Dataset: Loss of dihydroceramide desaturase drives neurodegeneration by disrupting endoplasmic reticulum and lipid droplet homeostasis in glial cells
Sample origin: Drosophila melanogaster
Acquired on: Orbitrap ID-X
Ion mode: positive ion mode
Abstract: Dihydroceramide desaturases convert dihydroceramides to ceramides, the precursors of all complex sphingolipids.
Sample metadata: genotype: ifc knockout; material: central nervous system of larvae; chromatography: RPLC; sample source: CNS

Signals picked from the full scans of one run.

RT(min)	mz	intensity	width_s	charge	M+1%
10.03	786.661	6.5e4	8	-	-
10.03	1298.699	5.5e4	10	-	-
10.03	787.138	4.7e4	9	-	-
10.03	1292.683	4.5e4	6	-	-
10.03	1056.790	4.4e4	5	-	-
10.03	791.547	4.4e4	6	1	59
10.03	956.721	4.3e4	6	-	-
10.03	305.134	4.2e4	7	-	-
10.03	1094.738	4.1e4	5	-	-
10.03	963.101	4.0e4	6	-	-
10.03	931.534	3.1e5	8	1	48
10.03	764.792	2.2e5	11	-	-
10.03	704.863	2.0e5	7	1	8
10.03	940.756	1.4e5	8	-	-
10.03	444.271	1.3e5	9	1	14
10.03	408.893	1.2e5	8	-	-
10.03	880.827	1.1e5	6	-	-
10.03	818.566	9.0e4	7	-	-
10.03	431.909	8.7e4	9	-	-
10.04	376.342	2.8e5	7	1	23
10.04	736.597	1.1e5	3	2	68
10.04	558.251	3.9e4	8	-	-
10.05	342.308	1.9e5	7	-	-
10.05	749.190	9.6e4	7	1	30
10.05	771.653	6.0e4	7	-	-
10.05	780.757	5.3e4	6	-	-
10.05	768.651	1.8e5	7	-	-
10.05	681.494	1.2e5	7	-	-
10.05	1138.701	7.0e4	9	-	-
10.05	450.940	6.4e4	8	-	-
10.05	460.258	6.4e4	10	-	-
10.05	572.851	5.5e4	11	-	-
10.06	924.790	2.1e5	11	-	-
10.06	550.869	6.8e4	7	1	19
10.06	403.233	4.8e4	13	-	-
10.06	802.740	4.5e4	11	-	-
10.07	210.134	1.8e5	74	-	-
10.07	819.570	5.4e4	7	-	-
10.07	785.598	4.9e4	7	-	-
10.07	681.996	8.2e4	8	2	56
10.07	415.212	7.2e4	19	-	-
10.08	953.516	1.0e5	11	1	48
10.08	771.172	1.0e5	13	-	-
10.08	579.243	4.1e4	8	-	-
10.09	786.774	1.3e5	428	-	-
10.09	511.255	7.0e4	11	-	-
10.10	601.225	1.3e5	7	-	-
10.10	528.246	3.9e4	13	-	-
10.11	787.681	1.5e5	5	-	-
10.11	790.684	8.8e4	5	1	17
10.12	608.455	4.4e4	4	1	44
10.12	220.935	3.2e5	432	-	-
10.12	680.186	4.2e4	6	1	29
10.13	659.481	1.9e5	7	2	82
10.13	404.373	1.3e5	6	1	26
10.13	431.384	1.2e5	13	1	27
10.14	792.791	1.3e5	146	-	-
10.14	448.291	9.8e4	22	-	-
10.14	530.348	1.3e5	8	1	33
10.14	990.736	6.2e4	114	-	-
10.14	253.239	4.8e4	12	-	-
10.14	771.903	4.2e4	92	-	-
10.15	461.273	4.3e4	6	-	-
10.17	225.207	8.1e4	20	1	14
10.18	552.382	2.1e5	5	2	76
10.21	1028.684	4.2e4	122	-	-
10.22	637.468	2.1e5	6	2	74
10.24	368.425	6.0e4	69	-	-
10.27	547.403	4.7e4	5	-	-
10.29	632.492	6.2e4	5	1	36
10.29	590.445	5.2e4	6	1	32
10.29	545.387	4.5e4	5	1	32
10.29	616.463	8.2e4	278	-	-
10.29	1212.876	4.5e4	7	-	-
10.31	615.455	2.1e5	7	2	71
10.35	496.376	5.2e4	7	-	-
10.35	1070.734	4.0e4	5	-	-
10.37	530.369	1.1e5	5	2	59
10.39	1169.853	4.1e4	6	-	-
10.40	593.944	1.4e5	7	2	46
10.41	1168.850	5.7e4	7	-	-
10.42	593.442	2.0e5	7	-	-
10.43	814.773	8.2e4	162	-	-
10.50	571.429	2.1e5	7	2	71
10.50	1124.823	7.2e4	6	1	69
10.54	830.738	7.0e4	153	-	-
10.54	910.625	3.9e4	6	1	59
10.55	592.461	4.1e4	5	1	37
10.55	1026.708	3.9e4	6	1	74
10.55	547.403	5.0e4	6	1	29
10.59	549.416	2.1e5	6	2	61
10.61	466.410	4.0e4	227	-	-
10.61	1080.797	9.5e4	6	1	63
10.63	852.720	5.0e4	153	-	-
10.67	655.206	1.0e5	6	-	-
10.67	223.064	4.1e4	5	-	-
10.68	371.101	7.5e4	6	1	25
10.68	355.070	4.9e4	6	1	23
10.69	527.403	1.9e5	6	2	50
10.69	1037.775	7.6e4	6	1	35
